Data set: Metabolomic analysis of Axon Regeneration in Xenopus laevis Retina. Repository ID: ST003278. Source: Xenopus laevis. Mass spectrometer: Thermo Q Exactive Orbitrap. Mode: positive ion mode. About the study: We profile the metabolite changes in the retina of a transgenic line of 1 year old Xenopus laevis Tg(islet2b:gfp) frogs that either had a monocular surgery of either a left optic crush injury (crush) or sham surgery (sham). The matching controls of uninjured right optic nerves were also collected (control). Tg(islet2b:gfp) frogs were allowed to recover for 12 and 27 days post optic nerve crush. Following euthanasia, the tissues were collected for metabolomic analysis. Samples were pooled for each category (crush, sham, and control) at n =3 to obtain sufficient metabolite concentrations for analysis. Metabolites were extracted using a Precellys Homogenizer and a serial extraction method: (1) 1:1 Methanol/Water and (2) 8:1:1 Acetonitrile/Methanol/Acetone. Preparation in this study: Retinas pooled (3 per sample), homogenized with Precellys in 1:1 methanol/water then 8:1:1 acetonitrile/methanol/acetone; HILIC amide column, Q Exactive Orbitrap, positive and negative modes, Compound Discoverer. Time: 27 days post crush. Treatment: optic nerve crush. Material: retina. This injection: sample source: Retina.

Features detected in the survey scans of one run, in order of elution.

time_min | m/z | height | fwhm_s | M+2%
1.39 | 268.2108 | 7.7e5 | 4 | -
1.39 | 483.2465 | 7.7e5 | 4 | -
1.39 | 233.0777 | 7.7e5 | 4 | -
1.39 | 153.1381 | 7.7e5 | 4 | -
1.39 | 132.1016 | 7.6e5 | 5 | -
1.39 | 484.1670 | 7.4e5 | 4 | -
1.39 | 556.4398 | 7.3e5 | 4 | -
1.39 | 664.4602 | 7.2e5 | 4 | -
1.39 | 394.3512 | 7.1e5 | 4 | -
1.39 | 320.2880 | 7.1e5 | 4 | -
1.39 | 520.3309 | 6.5e5 | 4 | -
1.39 | 283.3178 | 6.4e5 | 4 | -
1.39 | 348.3247 | 6.4e5 | 5 | -
1.39 | 478.2913 | 6.4e5 | 5 | 28
1.39 | 543.2463 | 6.0e5 | 5 | -
1.39 | 698.4215 | 6.0e5 | 5 | 46
1.39 | 581.3638 | 6.0e5 | 12 | -
1.39 | 571.2987 | 5.9e5 | 5 | -
1.39 | 473.2495 | 5.9e5 | 4 | -
1.39 | 444.3297 | 5.9e5 | 5 | -
1.39 | 320.2935 | 5.8e5 | 4 | -
1.39 | 240.1796 | 5.6e5 | 6 | -
1.39 | 675.3246 | 5.5e5 | 5 | -
1.39 | 271.2734 | 5.5e5 | 4 | -
1.39 | 685.3893 | 5.3e5 | 4 | -
1.39 | 625.3898 | 5.3e5 | 5 | -
1.39 | 173.0779 | 5.2e5 | 6 | -
1.39 | 331.2077 | 5.1e5 | 4 | -
1.39 | 503.3326 | 5.1e5 | 4 | -
1.39 | 368.4236 | 4.9e5 | 4 | -
1.39 | 87.0920 | 4.5e5 | 4 | -
1.39 | 708.4864 | 4.5e5 | 4 | -
1.39 | 302.2832 | 4.4e5 | 4 | -
1.39 | 330.3142 | 4.4e5 | 5 | -
1.39 | 111.0917 | 4.4e5 | 4 | -
1.39 | 719.3505 | 4.4e5 | 4 | -
1.39 | 497.2339 | 4.3e5 | 5 | -
1.39 | 285.3270 | 4.3e5 | 4 | -
1.39 | 591.3844 | 4.2e5 | 4 | -
1.39 | 495.0885 | 4.2e5 | 6 | -
1.39 | 405.2594 | 4.2e5 | 4 | -
1.39 | 127.1227 | 4.2e5 | 5 | -
1.39 | 251.1843 | 4.1e5 | 5 | -
1.39 | 635.4101 | 4.0e5 | 5 | -
1.39 | 729.4160 | 4.0e5 | 5 | -
1.39 | 439.2204 | 4.0e5 | 5 | -
1.39 | 742.4472 | 4.0e5 | 5 | -
1.39 | 481.2602 | 4.0e5 | 12 | -
1.39 | 196.2054 | 3.8e5 | 4 | -
1.39 | 71.0820 | 3.8e5 | 6 | -
1.39 | 352.1809 | 3.7e5 | 4 | -
1.39 | 405.0515 | 3.7e5 | 4 | -
1.39 | 203.1748 | 3.7e5 | 4 | -
1.39 | 619.4366 | 3.7e5 | 7 | -
1.39 | 155.1440 | 3.7e5 | 5 | -
1.39 | 270.3144 | 3.6e5 | 6 | -
1.39 | 669.4160 | 3.6e5 | 5 | -
1.39 | 372.2576 | 3.6e5 | 5 | -
1.39 | 172.1689 | 3.5e5 | 6 | -
1.39 | 564.3567 | 3.5e5 | 4 | -
1.39 | 659.3507 | 3.5e5 | 5 | -
1.39 | 391.1919 | 3.4e5 | 6 | -
1.39 | 549.3379 | 3.4e5 | 6 | -
1.39 | 283.1739 | 3.3e5 | 6 | -
1.39 | 621.3953 | 3.3e5 | 6 | -
1.39 | 465.2595 | 3.2e5 | 8 | -
1.39 | 206.1016 | 3.0e5 | 6 | -
1.39 | 277.0767 | 3.0e5 | 7 | -
1.39 | 228.2314 | 2.9e5 | 12 | -
1.39 | 242.2468 | 2.9e5 | 6 | -
1.39 | 272.2937 | 2.8e5 | 6 | -
1.39 | 400.3038 | 2.8e5 | 4 | -
1.39 | 499.4015 | 2.8e5 | 12 | -
1.39 | 479.0938 | 2.7e5 | 12 | -
1.39 | 430.3201 | 2.7e5 | 5 | -
1.39 | 450.2888 | 2.7e5 | 8 | -
1.39 | 215.1247 | 2.6e5 | 5 | -
1.39 | 440.4082 | 2.6e5 | 6 | -
1.39 | 130.1587 | 2.6e5 | 7 | -
1.39 | 529.2696 | 2.6e5 | 6 | -
1.39 | 477.3418 | 2.6e5 | 12 | -
1.39 | 674.5026 | 2.6e5 | 13 | -
1.39 | 480.3515 | 2.5e5 | 6 | -
1.39 | 589.2690 | 2.5e5 | 5 | -
1.39 | 326.2523 | 2.5e5 | 8 | -
1.39 | 615.4850 | 2.3e5 | 13 | -
1.39 | 763.3768 | 2.3e5 | 13 | -
1.39 | 786.4737 | 2.3e5 | 12 | -
1.39 | 377.2129 | 2.3e5 | 8 | -
1.39 | 425.2856 | 2.2e5 | 14 | -
1.39 | 703.3772 | 2.2e5 | 12 | -
1.39 | 584.4711 | 2.2e5 | 12 | -
1.39 | 511.0836 | 2.1e5 | 7 | -
1.39 | 416.2837 | 2.0e5 | 13 | -
1.53 | 105.0424 | 2.2e6 | 9 | -
1.53 | 79.9901 | 5.0e5 | 5 | -
1.53 | 88.1124 | 4.6e5 | 10 | -
1.55 | 205.0788 | 8.3e5 | 8 | -
1.55 | 217.1040 | 3.4e5 | 8 | -
1.55 | 180.0584 | 3.1e5 | 7 | -
1.62 | 83.0608 | 6.2e5 | 10 | -
1.76 | 300.2004 | 2.0e6 | 4 | -
1.76 | 300.3247 | 1.9e6 | 4 | -
1.76 | 146.1170 | 1.9e6 | 4 | -
1.76 | 305.1557 | 1.9e6 | 4 | -
1.76 | 344.2264 | 1.8e6 | 4 | -
1.76 | 79.9901 | 1.7e6 | 4 | -
1.76 | 261.1297 | 1.7e6 | 4 | -
1.76 | 388.2524 | 1.6e6 | 4 | -
1.76 | 88.1123 | 1.6e6 | 4 | -
1.76 | 263.0878 | 1.6e6 | 4 | -
1.76 | 282.3143 | 1.6e6 | 4 | 27
1.76 | 360.3607 | 1.5e6 | 4 | -
1.76 | 256.1743 | 1.5e6 | 4 | -
1.76 | 353.1438 | 1.4e6 | 4 | -
1.76 | 432.2786 | 1.4e6 | 4 | 4
1.76 | 133.0756 | 1.2e6 | 4 | -
1.76 | 180.0582 | 1.2e6 | 4 | -
1.76 | 217.1038 | 1.2e6 | 4 | -
1.76 | 476.3046 | 1.2e6 | 4 | -
1.76 | 318.2908 | 1.1e6 | 4 | 23
1.76 | 349.1817 | 1.0e6 | 4 | -
1.76 | 233.2003 | 1.0e6 | 4 | -
1.76 | 198.0969 | 8.6e5 | 4 | -
1.76 | 346.3088 | 8.2e5 | 4 | -
1.76 | 532.3821 | 8.1e5 | 4 | -
1.76 | 324.1497 | 8.0e5 | 4 | -
1.76 | 576.4082 | 8.0e5 | 4 | 9
1.76 | 610.3692 | 7.7e5 | 4 | -
1.76 | 566.3432 | 7.5e5 | 4 | 26
1.76 | 337.1448 | 7.0e5 | 4 | -
1.76 | 620.4343 | 6.9e5 | 4 | 9
1.76 | 365.1555 | 6.5e5 | 5 | -
1.76 | 488.3559 | 6.1e5 | 4 | -
1.76 | 409.1815 | 6.0e5 | 4 | -
1.76 | 654.3952 | 6.0e5 | 4 | 26
1.76 | 277.1129 | 5.9e5 | 4 | -
1.76 | 393.2076 | 5.9e5 | 4 | -
1.76 | 522.3171 | 5.8e5 | 4 | 30
1.76 | 321.1295 | 5.8e5 | 4 | -
1.76 | 326.3767 | 5.5e5 | 4 | -
1.76 | 273.1660 | 5.4e5 | 4 | -
1.76 | 125.1070 | 5.1e5 | 4 | -
1.76 | 452.3198 | 4.9e5 | 4 | -
1.76 | 318.2777 | 4.8e5 | 4 | -
1.76 | 393.2841 | 4.8e5 | 5 | -
1.76 | 352.1809 | 4.6e5 | 4 | -
1.76 | 87.0919 | 4.6e5 | 4 | -
1.76 | 437.2339 | 4.5e5 | 4 | -
1.76 | 118.0861 | 4.5e5 | 4 | -
1.76 | 212.1484 | 4.4e5 | 4 | -
1.76 | 228.2677 | 4.4e5 | 4 | -
1.76 | 312.2882 | 4.3e5 | 4 | -
1.76 | 698.4214 | 4.2e5 | 4 | 30
1.76 | 277.1037 | 4.2e5 | 4 | -
1.76 | 87.1000 | 4.2e5 | 4 | -
1.76 | 664.4603 | 4.1e5 | 4 | -
1.76 | 95.0605 | 4.1e5 | 4 | -
1.76 | 342.1003 | 4.0e5 | 4 | -
1.76 | 493.3113 | 4.0e5 | 4 | -
1.76 | 453.2076 | 4.0e5 | 4 | -
1.76 | 460.2671 | 3.9e5 | 4 | -
1.76 | 314.3038 | 3.8e5 | 4 | -
1.76 | 139.1225 | 3.7e5 | 4 | -
1.76 | 597.3373 | 3.6e5 | 4 | -
1.76 | 270.2780 | 3.6e5 | 4 | -
1.76 | 371.0906 | 3.4e5 | 4 | -
1.76 | 440.4079 | 3.4e5 | 4 | -
1.76 | 239.1478 | 3.4e5 | 4 | -
1.76 | 631.2982 | 3.4e5 | 4 | 28
1.76 | 444.3299 | 3.4e5 | 4 | -
1.76 | 537.3375 | 3.4e5 | 4 | -
1.76 | 328.2315 | 3.4e5 | 4 | -
1.76 | 527.2723 | 3.4e5 | 4 | 24
1.76 | 141.1381 | 3.3e5 | 4 | -
1.76 | 81.0451 | 3.3e5 | 4 | -
1.76 | 587.2722 | 3.3e5 | 5 | 43
1.76 | 296.2934 | 3.2e5 | 4 | -
1.76 | 195.1219 | 3.2e5 | 4 | -
1.76 | 553.3111 | 3.2e5 | 5 | -
1.76 | 478.2909 | 3.2e5 | 4 | 38
1.76 | 132.0028 | 3.2e5 | 4 | -
1.76 | 708.4862 | 3.1e5 | 4 | -
1.76 | 449.2854 | 3.0e5 | 4 | -
1.76 | 497.2336 | 3.0e5 | 5 | -
1.76 | 421.3155 | 3.0e5 | 4 | -
1.76 | 483.1634 | 2.9e5 | 4 | -
1.76 | 457.2751 | 2.8e5 | 4 | -
1.76 | 481.2598 | 2.8e5 | 4 | -
1.76 | 483.2462 | 2.8e5 | 5 | -
1.76 | 348.3245 | 2.8e5 | 4 | 25
1.76 | 313.3198 | 2.8e5 | 4 | -
1.76 | 144.9816 | 2.7e5 | 4 | -
1.76 | 641.3631 | 2.7e5 | 5 | -
1.76 | 526.4293 | 2.7e5 | 4 | -
1.76 | 675.3242 | 2.7e5 | 5 | -
1.76 | 123.0550 | 2.7e5 | 4 | -
1.76 | 482.4030 | 2.6e5 | 4 | -
1.76 | 268.2106 | 2.6e5 | 4 | -
1.76 | 208.1172 | 2.6e5 | 4 | -
